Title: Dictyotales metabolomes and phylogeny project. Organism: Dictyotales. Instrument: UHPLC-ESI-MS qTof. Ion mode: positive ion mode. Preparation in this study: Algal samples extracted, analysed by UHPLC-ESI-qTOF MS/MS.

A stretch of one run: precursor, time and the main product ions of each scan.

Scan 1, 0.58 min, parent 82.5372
No.|peak_mz|abundance
1|55.9354|100
2|56.0496|17
3|56.9645|53
4|60.9951|12
5|71.9508|36
6|77.0084|84
7|78.0074|12
8|78.0318|19
9|79.0047|26
10|79.0204|79
11|80.0344|16

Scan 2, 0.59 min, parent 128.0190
No.|peak_mz|abundance
1|55.9357|10
2|84.9580|5
3|95.0200|9
4|97.0071|10
5|100.0222|7
6|105.0065|9
7|118.0348|36
8|119.0350|5
9|120.9802|5
10|123.0138|100
11|123.9458|6
12|124.0146|8
13|124.0239|6
14|125.0104|8

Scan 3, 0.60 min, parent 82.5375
No.|peak_mz|abundance
1|56.9647|100
2|58.9615|15
3|58.9988|20
4|60.9594|14
5|68.9842|27
6|71.9521|16
7|72.0270|13
8|77.0077|52
9|78.0088|11
10|78.0314|15
11|79.0087|25
12|79.0157|24
13|79.9122|23
14|80.0334|27

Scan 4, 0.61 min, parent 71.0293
No.|peak_mz|abundance
1|49.9881|16
2|56.9653|9
3|58.9981|100
4|59.5204|4
5|59.9991|17
6|63.3178|5
7|64.1886|4
8|67.5184|4
9|68.5259|69
10|68.9941|11
11|71.0284|40

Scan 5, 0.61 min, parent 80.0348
No.|peak_mz|abundance
1|55.9448|26
2|56.9647|100
3|58.9970|35
4|63.9988|6
5|71.0309|7
6|74.9727|10
7|74.9793|10
8|76.9800|6
9|77.0080|67
10|80.0340|33

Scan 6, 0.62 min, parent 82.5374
No.|peak_mz|abundance
1|56.9650|100
2|58.0115|7
3|58.9707|5
4|58.9969|18
5|71.0288|29
6|71.9513|6
7|77.0084|63
8|78.0088|11
9|79.0030|14
10|79.0172|10
11|80.0351|31

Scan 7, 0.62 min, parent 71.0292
No.|peak_mz|abundance
1|49.9879|6
2|58.9981|100
3|59.5218|7
4|68.5262|65
5|71.0290|45

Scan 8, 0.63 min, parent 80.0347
No.|peak_mz|abundance
1|55.9350|7
2|56.9649|100
3|58.9298|5
4|58.9988|33
5|71.0315|29
6|77.0076|45
7|80.0329|12

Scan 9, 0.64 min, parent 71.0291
No.|peak_mz|abundance
1|58.9976|100
2|59.5115|4
3|59.5205|15
4|62.0247|11
5|68.5269|36
6|71.0294|43

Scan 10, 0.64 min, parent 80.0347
No.|peak_mz|abundance
1|56.9651|73
2|60.9963|23
3|77.0113|100
4|80.0344|16

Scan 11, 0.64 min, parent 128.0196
No.|peak_mz|abundance
1|56.9645|5
2|71.9527|6
3|84.9609|8
4|105.0030|15
5|118.0352|21
6|120.9812|5
7|123.0133|100
8|124.0156|8
9|125.0111|7

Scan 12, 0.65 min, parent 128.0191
No.|peak_mz|abundance
1|55.9340|4
2|71.9509|6
3|84.9604|6
4|88.9918|4
5|97.0078|4
6|100.0198|4
7|105.0025|14
8|118.0347|18
9|119.0441|5
10|120.0320|5
11|123.0134|100
12|124.0149|7
13|125.0097|12
14|128.0192|4

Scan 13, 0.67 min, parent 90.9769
No.|peak_mz|abundance
1|49.9481|24
2|62.9823|94
3|77.0076|100
4|78.0067|30

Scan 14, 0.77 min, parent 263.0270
No.|peak_mz|abundance
1|80.9477|100
2|82.9445|24
3|205.0681|94
4|206.0705|6
5|261.1371|5

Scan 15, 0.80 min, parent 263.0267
No.|peak_mz|abundance
1|80.9477|100
2|82.9443|24
3|205.0678|76
4|261.1356|5

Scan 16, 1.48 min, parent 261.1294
No.|peak_mz|abundance
1|103.0356|21
2|125.9628|8
3|141.0511|14
4|143.9274|13
5|154.9335|14
6|162.9766|21
7|162.9843|14
8|169.0971|13
9|170.0514|29
10|184.1162|11
11|188.9167|8
12|219.0155|12
13|229.0296|15
14|261.1299|100

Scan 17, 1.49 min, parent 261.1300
No.|peak_mz|abundance
1|87.9905|14
2|113.0537|15
3|129.0572|10
4|149.9386|14
5|160.9859|13
6|184.0976|12
7|185.9660|12
8|189.0182|12
9|200.0323|10
10|203.1334|15
11|211.1464|16
12|217.9477|16
13|241.9117|10
14|261.1297|100

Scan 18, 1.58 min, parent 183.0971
No.|peak_mz|abundance
1|56.9425|24
2|72.9371|24
3|90.9480|48
4|108.9581|100
5|113.9626|22
6|113.9697|22
7|115.0587|24
8|117.9608|21
9|120.9665|25
10|126.9667|33
11|131.9747|100
12|140.9514|24
13|158.9870|30
14|159.9723|42

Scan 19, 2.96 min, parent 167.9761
No.|peak_mz|abundance
1|80.9486|32
2|84.9596|100
3|87.0437|14
4|97.0080|15
5|102.9710|30
6|115.0578|14
7|115.9696|20
8|116.9656|93
9|120.0267|15
10|120.9787|19
11|126.9701|14
12|137.9744|14
13|138.9951|29
14|149.0246|17

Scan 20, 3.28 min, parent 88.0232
No.|peak_mz|abundance
1|53.9967|31
2|55.9349|31
3|71.9273|100
4|72.9299|64
5|72.9376|82
6|73.9391|23
7|86.0599|36
8|86.0948|23

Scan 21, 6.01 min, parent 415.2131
No.|peak_mz|abundance
1|219.1004|100
2|220.1074|12
3|237.1104|22

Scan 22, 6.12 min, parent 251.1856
No.|peak_mz|abundance
1|58.0353|18
2|59.0484|100
3|60.0464|19
4|95.0152|24
5|103.0614|16
6|106.0680|16
7|118.0781|22
8|121.0607|18
9|148.9787|16
10|191.0260|14
11|203.9354|16
12|209.0641|24
13|234.9453|23
14|249.1679|18

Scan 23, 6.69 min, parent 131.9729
No.|peak_mz|abundance
1|60.9858|6
2|84.0425|8
3|84.0813|17
4|86.0187|10
5|86.0994|15
6|88.0742|22
7|91.0581|13
8|92.9016|6
9|97.0065|100
10|99.0016|7
11|99.0119|9
12|108.9558|18
13|120.0259|9
14|121.9711|10

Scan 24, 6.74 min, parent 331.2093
No.|peak_mz|abundance
1|91.0536|8
2|102.0901|8
3|110.9922|7
4|112.0534|8
5|112.0609|7
6|168.0593|8
7|196.0298|8
8|215.9969|9
9|241.1578|7
10|291.8781|9
11|296.1984|9
12|322.1011|8
13|329.1953|11
14|331.2071|100

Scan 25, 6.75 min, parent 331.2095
No.|peak_mz|abundance
1|105.0375|5
2|115.0393|5
3|174.9445|5
4|189.0906|6
5|215.1003|5
6|224.9050|5
7|269.1965|7
8|288.1377|6
9|290.0595|6
10|305.2207|6
11|309.0274|7
12|315.1377|7
13|329.1975|12
14|331.2097|100

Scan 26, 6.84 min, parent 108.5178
No.|peak_mz|abundance
1|55.9333|15
2|60.0460|12
3|72.9370|15
4|81.9367|7
5|87.0042|100
6|87.0493|14
7|90.9483|45
8|91.9480|9
9|96.0090|39
10|97.0101|19
11|99.9461|12
12|100.0241|9
13|106.0177|10
14|106.9614|12

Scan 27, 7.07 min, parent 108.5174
No.|peak_mz|abundance
1|53.0388|8
2|55.9362|14
3|57.9342|12
4|73.9365|11
5|77.9968|7
6|81.9002|13
7|87.0042|100
8|90.9494|29
9|93.9549|12
10|96.0092|49
11|96.1134|7
12|97.0087|15
13|106.0138|7
14|106.9639|11

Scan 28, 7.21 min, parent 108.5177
No.|peak_mz|abundance
1|72.9374|6
2|77.9969|6
3|87.0043|100
4|88.9517|10
5|90.9464|22
6|92.9509|6
7|95.0108|14
8|96.0093|65
9|97.0099|38
10|97.9318|8
11|99.0112|7
12|99.9526|9
13|105.0147|6
14|106.0139|12

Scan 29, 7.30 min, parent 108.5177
No.|peak_mz|abundance
1|55.9349|6
2|56.9655|14
3|57.9362|7
4|70.9421|9
5|82.0669|12
6|86.0075|8
7|87.0038|100
8|88.0038|8
9|90.9463|30
10|95.0154|8
11|96.0092|39
12|97.0098|24
13|105.0142|7
14|106.0142|22

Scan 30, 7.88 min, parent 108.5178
No.|peak_mz|abundance
1|54.0322|14
2|55.9345|31
3|56.9636|20
4|57.9345|15
5|71.9377|11
6|72.9370|24
7|86.0066|16
8|87.0039|100
9|90.9474|29
10|96.0108|42
11|97.0102|46
12|97.9578|16
13|106.0190|22
14|106.9530|17

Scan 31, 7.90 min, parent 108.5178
No.|peak_mz|abundance
1|53.9400|13
2|72.9335|9
3|72.9736|6
4|79.0583|11
5|81.9346|6
6|87.0038|100
7|90.9475|46
8|96.0079|23
9|96.8942|5
10|97.0102|17
11|97.1070|12
12|97.9467|7
13|99.9474|13
14|106.0115|12

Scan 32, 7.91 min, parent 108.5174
No.|peak_mz|abundance
1|54.9678|11
2|55.0413|10
3|56.9651|21
4|72.9375|21
5|85.9837|12
6|86.0090|23
7|87.0039|100
8|88.0066|21
9|90.9479|39
10|96.0099|38
11|97.0103|27
12|97.9348|13
13|99.9520|18
14|106.0141|15

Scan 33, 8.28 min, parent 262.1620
No.|peak_mz|abundance
1|79.0209|11
2|84.9588|6
3|91.0539|33
4|117.0709|25
5|129.0725|7
6|165.0709|6
7|169.0696|9
8|180.0175|10
9|181.0669|10
10|203.1250|100
11|204.1266|12
12|204.1358|17
13|219.1196|9
14|239.1477|10

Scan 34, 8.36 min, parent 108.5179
No.|peak_mz|abundance
1|51.0222|8
2|55.9356|16
3|72.9347|12
4|86.0082|10
5|87.0042|100
6|90.8887|9
7|90.9425|19
8|90.9527|14
9|92.9478|6
10|96.0104|28
11|97.0091|21
12|99.9478|9
13|106.0160|8
14|106.0211|15

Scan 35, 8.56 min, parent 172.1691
No.|peak_mz|abundance
1|88.0768|86
2|90.9035|55
3|92.9025|29
4|97.0082|74
5|102.0902|33
6|106.0679|34
7|107.0795|24
8|108.9128|26
9|117.0770|26
10|122.0187|28
11|148.0169|35
12|149.9937|29
13|158.0791|44
14|172.1682|100

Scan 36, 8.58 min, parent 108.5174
No.|peak_mz|abundance
1|55.9333|9
2|56.9664|12
3|72.9374|13
4|85.0093|23
5|86.0107|24
6|87.0041|100
7|90.9478|33
8|91.0534|9
9|96.0095|41
10|97.0094|33
11|98.0138|10
12|99.9471|15
13|106.0136|18
14|106.9673|34

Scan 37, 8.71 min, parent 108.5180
No.|peak_mz|abundance
1|55.9365|6
2|56.9649|6
3|57.9351|12
4|72.9371|10
5|74.9957|6
6|86.0059|19
7|87.0041|100
8|95.9499|10
9|96.0110|28
10|97.0089|11
11|98.0064|8
12|99.9498|10
13|105.0146|9
14|106.0145|26

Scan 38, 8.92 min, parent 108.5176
No.|peak_mz|abundance
1|55.9248|15
2|55.9344|19
3|57.9338|13
4|72.9395|9
5|81.9400|19
6|87.0042|100
7|87.8612|14
8|89.9508|13
9|90.9473|16
10|92.0519|10
11|96.0099|25
12|97.0090|47
13|99.9506|29
14|106.0169|8

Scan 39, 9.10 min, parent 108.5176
No.|peak_mz|abundance
1|55.9362|9
2|57.9348|34
3|72.9373|13
4|81.0325|9
5|86.0065|14
6|87.0036|100
7|87.0114|27
8|90.9476|19
9|91.0531|13
10|96.0095|43
11|97.0094|60
12|99.9399|13
13|99.9487|17
14|106.0175|48

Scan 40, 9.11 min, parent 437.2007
No.|peak_mz|abundance
1|118.9806|84
2|123.0823|66
3|143.0150|86
4|149.9843|55
5|155.0074|57
6|209.1239|100
7|217.0939|63
8|271.0687|80
9|277.2250|57
10|317.1221|63
11|330.0954|77
12|369.1882|54
13|393.3190|70
14|410.3014|55

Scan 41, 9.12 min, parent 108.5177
No.|peak_mz|abundance
1|53.0398|36
2|60.0744|33
3|72.9378|49
4|86.0066|25
5|87.0045|96
6|90.9477|49
7|92.9432|36
8|96.0110|100
9|97.0102|86
10|98.1369|21
11|99.9479|27
12|101.9538|22
13|105.0129|20
14|106.0149|73

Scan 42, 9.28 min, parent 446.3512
No.|peak_mz|abundance
1|95.0859|5
2|109.1008|5
3|144.1039|8
4|162.1110|4
5|236.1498|100
6|237.1529|15
7|428.3447|9
8|446.3485|55

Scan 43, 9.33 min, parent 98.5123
No.|peak_mz|abundance
1|55.9327|38
2|57.9357|32
3|72.9389|47
4|73.9526|26
5|80.9739|85
6|81.9541|100
7|81.9657|26
8|82.0395|41
9|89.9629|47
10|91.9408|26
11|93.9613|74
12|96.0077|32
13|97.0087|35

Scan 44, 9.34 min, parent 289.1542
No.|peak_mz|abundance
1|71.0872|12
2|95.0858|13
3|120.9767|12
4|161.0895|13
5|177.0255|19
6|177.0358|25
7|203.1097|11
8|208.1373|11
9|217.1177|13
10|233.0887|56
11|233.0989|54
12|233.1540|30
13|249.1857|100
14|289.1512|46

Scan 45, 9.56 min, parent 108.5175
No.|peak_mz|abundance
1|55.0548|13
2|55.9338|11
3|57.9341|33
4|67.9365|16
5|72.9394|22
6|81.0685|10
7|87.0044|100
8|90.9470|29
9|92.9887|16
10|96.0097|70
11|97.0099|81
12|99.9493|20
13|106.0159|63
14|106.9543|16

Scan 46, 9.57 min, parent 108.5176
No.|peak_mz|abundance
1|55.9342|10
2|57.9340|16
3|72.9363|6
4|74.9965|7
5|87.0039|100
6|90.9480|7
7|93.0570|10
8|96.0094|34
9|97.0102|83
10|98.0057|6
11|98.9625|6
12|101.9493|9
13|106.0152|55
14|106.9638|15

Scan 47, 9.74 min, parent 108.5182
No.|peak_mz|abundance
1|55.0412|7
2|55.9306|13
3|56.9631|12
4|57.9343|13
5|86.0066|8
6|87.0047|100
7|90.9466|27
8|94.0106|10
9|97.0088|72
10|97.9376|15
11|98.0293|7
12|99.9469|11
13|106.0155|30
14|106.9670|8

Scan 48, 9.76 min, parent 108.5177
No.|peak_mz|abundance
1|55.0315|10
2|56.9650|13
3|57.0224|18
4|57.9346|11
5|84.0046|13
6|86.0084|17
7|87.0041|100
8|90.9494|39
9|91.0529|13
10|92.9507|14
11|94.0098|10
12|96.0104|25
13|97.0090|68
14|106.0159|19

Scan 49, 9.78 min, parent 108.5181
No.|peak_mz|abundance
1|54.0371|20
2|56.9661|17
3|57.9367|18
4|86.0082|15
5|87.0036|100
6|88.0061|11
7|90.9473|47
8|96.0088|76
9|96.9674|11
10|97.0089|97
11|99.9480|24
12|102.1139|28
13|106.0144|59
14|106.8583|13

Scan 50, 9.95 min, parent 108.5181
No.|peak_mz|abundance
1|51.0239|7
2|55.9346|9
3|56.9658|7
4|87.0035|100
5|90.9504|23
6|96.0093|16
7|97.0099|55
8|97.0281|27
9|97.9892|14
10|99.9456|25
11|101.9479|9
12|102.9589|22
13|105.9580|15
14|106.0153|25

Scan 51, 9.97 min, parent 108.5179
No.|peak_mz|abundance
1|72.9352|18
2|78.0013|18
3|87.0042|100
4|88.9449|21
5|90.9262|21
6|90.9493|28
7|93.9566|11
8|95.9977|12
9|96.0091|11
10|97.0103|66
11|99.9503|21
12|102.9551|31
13|106.0157|30
14|106.9635|23

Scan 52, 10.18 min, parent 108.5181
No.|peak_mz|abundance
1|56.9642|21
2|60.9006|15
3|72.9379|18
4|87.0038|100
5|88.0051|27
6|90.9477|31
7|96.0075|22
8|96.0820|14
9|97.0107|56
10|97.0355|16
11|98.0138|16
12|99.9500|33
13|106.0146|52
14|106.9639|19

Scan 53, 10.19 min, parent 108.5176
No.|peak_mz|abundance
1|53.9347|13
2|56.9648|11
3|72.9369|11
4|87.0037|100
5|90.9488|28
6|92.9490|13
7|92.9656|17
8|93.9580|21
9|96.0103|33
10|97.0101|59
11|98.9598|12
12|99.9487|12
13|102.9560|13
14|106.0158|11

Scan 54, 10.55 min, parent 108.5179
No.|peak_mz|abundance
1|55.9339|11
2|57.9359|15
3|65.0375|17
4|68.9927|24
5|87.0043|100
6|88.0050|31
7|89.9517|22
8|90.9103|12
9|90.9463|17
10|93.0554|34
11|96.0101|20
12|97.0105|79
13|102.9576|24
14|106.0154|30

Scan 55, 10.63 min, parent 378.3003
No.|peak_mz|abundance
1|97.0494|14
2|111.0485|11
3|121.1079|12
4|127.0283|9
5|204.9921|15
6|261.2330|12
7|283.2187|15
8|317.2848|12
9|332.2916|100
10|332.3149|23
11|333.2920|26
12|334.3069|7
13|355.0350|8
14|378.2971|85

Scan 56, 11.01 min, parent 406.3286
No.|peak_mz|abundance
1|360.3233|62
2|361.3315|11
3|406.3286|100

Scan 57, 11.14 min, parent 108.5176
No.|peak_mz|abundance
1|49.9497|10
2|55.9344|14
3|57.9363|9
4|81.0544|20
5|87.0051|100
6|90.9470|28
7|90.9533|33
8|93.0463|24
9|96.0107|13
10|97.0097|30
11|98.9529|25
12|99.9479|24
13|101.9434|10
14|106.0152|45

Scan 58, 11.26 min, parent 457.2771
No.|peak_mz|abundance
1|101.0584|4
2|123.1154|4
3|126.1289|4
4|179.1413|4
5|185.1332|8
6|231.1453|4
7|286.2436|8
8|313.1729|4
9|373.8424|4
10|374.1648|8
11|375.2477|3
12|428.9029|3
13|438.8923|4
14|457.2748|100

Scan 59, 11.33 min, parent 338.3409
No.|peak_mz|abundance
1|55.0536|79
2|81.0688|57
3|83.0855|88
4|95.0844|97
5|109.1004|74
6|111.1160|74
7|114.0924|82
8|121.0996|55
9|123.1164|57
10|128.1082|75
11|149.1315|50
12|303.3136|84
13|319.3120|57
14|321.3244|100

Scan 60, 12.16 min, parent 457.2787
No.|peak_mz|abundance
1|89.0528|41
2|101.0679|79
3|124.9140|38
4|151.1160|35
5|163.1311|50
6|163.1386|79
7|206.0510|47
8|207.1092|38
9|285.8142|50
10|313.1608|35
11|314.1295|56
12|347.1433|68
13|378.3540|100
14|413.2729|94

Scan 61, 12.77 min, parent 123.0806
No.|peak_mz|abundance
1|53.0376|5
2|67.0541|3
3|69.0334|3
4|83.0598|7
5|91.0564|4
6|93.0723|3
7|96.0693|3
8|103.0529|4
9|105.0448|3
10|105.0697|4
11|107.0481|5
12|112.0430|6
13|120.0821|3
14|123.0805|100

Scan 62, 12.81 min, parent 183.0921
No.|peak_mz|abundance
1|81.0675|9
2|98.9851|22
3|101.1105|9
4|108.9567|10
5|115.0572|33
6|126.9700|9
7|131.9736|24
8|135.9959|11
9|142.0631|11
10|155.0808|7
11|166.0635|7
12|168.0660|23
13|181.0808|17
14|183.0901|100

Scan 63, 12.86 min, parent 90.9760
No.|peak_mz|abundance
1|53.0388|100
2|67.2047|47
3|78.0350|95
4|79.0424|58

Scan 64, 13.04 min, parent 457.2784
No.|peak_mz|abundance
1|163.0021|1
2|183.9910|1
3|295.0744|2
4|313.1548|1
5|313.1728|1
6|324.8336|2
7|346.8699|1
8|353.4368|11
9|369.2308|1
10|399.1841|1
11|455.1930|3
12|455.3374|4
13|457.2782|100

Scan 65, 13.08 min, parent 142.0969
No.|peak_mz|abundance
1|58.0667|11
2|59.0592|24
3|60.0452|5
4|62.9293|22
5|62.9348|7
6|80.9401|4
7|84.0791|4
8|98.9535|10
9|100.0934|14
10|121.9655|100
11|124.9553|10

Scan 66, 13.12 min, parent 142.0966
No.|peak_mz|abundance
1|56.9418|7
2|57.0681|5
3|59.0554|7
4|62.9297|18
5|76.0386|5
6|98.9496|20
7|100.0851|7
8|108.9558|6
9|120.9861|5
10|121.9654|100
11|131.9628|5
12|131.9717|4

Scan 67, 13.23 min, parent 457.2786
No.|peak_mz|abundance
1|173.0925|2
2|224.7746|2
3|313.1728|2
4|368.1142|1
5|369.2218|1
6|369.2429|1
7|388.8820|3
8|434.8795|2
9|457.2776|100

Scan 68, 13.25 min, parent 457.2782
No.|peak_mz|abundance
1|90.9749|2
2|187.9127|1
3|228.9464|1
4|251.2963|1
5|313.0073|1
6|313.1558|2
7|315.1680|2
8|352.2601|1
9|379.1837|2
10|414.2521|2
11|457.2783|100

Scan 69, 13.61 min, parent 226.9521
No.|peak_mz|abundance
1|90.9762|100
2|94.9423|11
3|95.0850|10
4|97.1061|9
5|111.0870|15
6|116.9701|10
7|118.9736|25
8|126.0984|9
9|133.9716|12
10|134.1079|9
11|148.9604|13
12|151.9906|18
13|182.0779|13
14|193.1542|14

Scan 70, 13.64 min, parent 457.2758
No.|peak_mz|abundance
1|181.0811|2
2|255.1621|2
3|272.1350|4
4|313.1686|2
5|353.2597|2
6|445.6975|1
7|457.2778|100

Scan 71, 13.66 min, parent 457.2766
No.|peak_mz|abundance
1|112.0681|1
2|154.9721|2
3|172.0636|2
4|185.1116|2
5|216.8546|2
6|313.1534|3
7|313.1661|5
8|325.1818|2
9|457.2805|100

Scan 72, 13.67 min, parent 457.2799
No.|peak_mz|abundance
1|88.9934|82
2|89.0593|82
3|207.1014|91
4|245.1465|91
5|300.7468|82
6|313.1695|100
7|322.0724|91
8|434.3252|82

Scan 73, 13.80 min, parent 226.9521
No.|peak_mz|abundance
1|55.0554|47
2|90.9765|100
3|95.0885|39
4|107.0470|22
5|109.0995|20
6|115.9635|14
7|117.9799|15
8|118.9662|14
9|121.9734|15
10|133.9608|14
11|148.9666|17
12|161.9696|16
13|181.9760|15
14|184.9910|14

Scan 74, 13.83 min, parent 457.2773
No.|peak_mz|abundance
1|50.9090|2
2|103.0734|2
3|313.1684|2
4|398.4262|6
5|423.0337|3
6|423.0920|1
7|424.8811|1
8|436.5105|2
9|457.2783|100

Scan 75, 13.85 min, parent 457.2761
No.|peak_mz|abundance
1|89.0616|14
2|90.0569|14
3|179.8578|14
4|210.8560|17
5|268.0421|20
6|271.0965|19
7|275.2961|17
8|347.1934|39
9|365.3240|19
10|386.7730|34
11|407.8239|100
12|412.8716|19
13|445.7140|45
14|451.3920|28

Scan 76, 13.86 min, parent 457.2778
No.|peak_mz|abundance
1|89.0609|1
2|215.8537|3
3|253.9762|1
4|313.1677|4
5|314.1611|2
6|342.7796|1
7|388.2353|2
8|457.2771|100

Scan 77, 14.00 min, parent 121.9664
No.|peak_mz|abundance
1|62.9278|62
2|64.9273|68
3|80.0579|43
4|81.0706|35
5|93.0709|32
6|95.0514|43
7|98.9494|32
8|99.9663|51
9|100.9485|62
10|105.0456|32
11|105.0669|84
12|107.0728|35
13|107.9837|32
14|108.0568|100

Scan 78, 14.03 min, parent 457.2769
No.|peak_mz|abundance
1|109.0737|3
2|180.0158|2
3|181.0493|2
4|231.2897|2
5|243.0947|3
6|275.1978|3
7|298.3600|2
8|306.6893|3
9|313.1686|9
10|314.1668|2
11|453.1962|4
12|455.3941|2
13|457.2737|100

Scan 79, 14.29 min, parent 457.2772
No.|peak_mz|abundance
1|76.0353|1
2|89.0604|3
3|273.1760|1
4|313.1576|3
5|396.3357|4
6|407.1882|5
7|455.2936|2
8|457.2774|100

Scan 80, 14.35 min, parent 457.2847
No.|peak_mz|abundance
1|167.1047|5
2|271.1196|3
3|299.9657|4
4|313.1624|6
5|314.1598|4
6|365.4441|4
7|370.2328|3
8|453.7335|5
9|457.2900|100

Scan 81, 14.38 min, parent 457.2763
No.|peak_mz|abundance
1|69.0550|2
2|89.0586|4
3|108.9344|2
4|135.0959|2
5|313.1759|3
6|447.5322|2
7|451.1541|2
8|457.2739|100

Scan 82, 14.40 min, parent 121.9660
No.|peak_mz|abundance
1|62.9292|59
2|79.0542|70
3|81.0685|76
4|87.8688|46
5|93.0684|100
6|94.0651|68
7|95.0478|41
8|103.0536|54
9|107.0498|89
10|107.0714|76
11|108.0567|95
12|109.9798|41
13|110.0609|46
14|121.9647|49

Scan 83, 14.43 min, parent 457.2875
No.|peak_mz|abundance
1|78.9106|45
2|107.0696|45
3|162.0144|70
4|178.9629|70
5|276.7972|45
6|283.0771|65
7|313.1522|60
8|313.1634|100
9|314.1485|80
10|338.1732|95
11|369.2354|55
12|454.6860|70

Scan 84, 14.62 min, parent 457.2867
No.|peak_mz|abundance
1|259.0121|60
2|371.2621|93
3|423.1627|100
4|448.1163|93

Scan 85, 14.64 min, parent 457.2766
No.|peak_mz|abundance
1|116.0169|2
2|313.1602|3
3|314.1751|3
4|319.2023|3
5|406.0416|2
6|439.8770|2
7|454.9519|4
8|457.2774|100

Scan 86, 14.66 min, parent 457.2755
No.|peak_mz|abundance
1|125.0999|4
2|125.9900|2
3|244.9855|2
4|313.1574|2
5|335.7031|2
6|373.7058|2
7|378.8216|2
8|388.1209|2
9|410.0054|2
10|412.9415|2
11|416.4196|2
12|437.9002|3
13|455.3356|3
14|457.2751|100

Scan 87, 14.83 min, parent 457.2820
No.|peak_mz|abundance
1|48.9524|2
2|313.1645|8
3|369.2211|4
4|457.2777|100

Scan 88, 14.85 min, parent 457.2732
No.|peak_mz|abundance
1|134.8414|3
2|134.8544|5
3|142.1419|3
4|163.1956|3
5|184.9800|5
6|284.7609|3
7|313.1654|6
8|318.7397|3
9|388.8759|2
10|398.1967|2
11|412.9574|3
12|430.3707|2
13|450.5256|7
14|457.2791|100

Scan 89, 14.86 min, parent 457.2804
No.|peak_mz|abundance
1|143.0586|4
2|181.2110|2
3|221.9697|5
4|230.2472|17
5|304.0941|4
6|313.1695|11
7|340.2341|2
8|368.7031|2
9|387.0268|2
10|437.9431|2
11|450.3296|2
12|457.2770|100

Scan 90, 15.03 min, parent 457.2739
No.|peak_mz|abundance
1|313.1172|2
2|313.1707|12
3|379.2787|3
4|457.2751|100

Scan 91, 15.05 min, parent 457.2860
No.|peak_mz|abundance
1|54.0330|100
2|202.8412|75
3|313.1616|75
4|362.1102|75
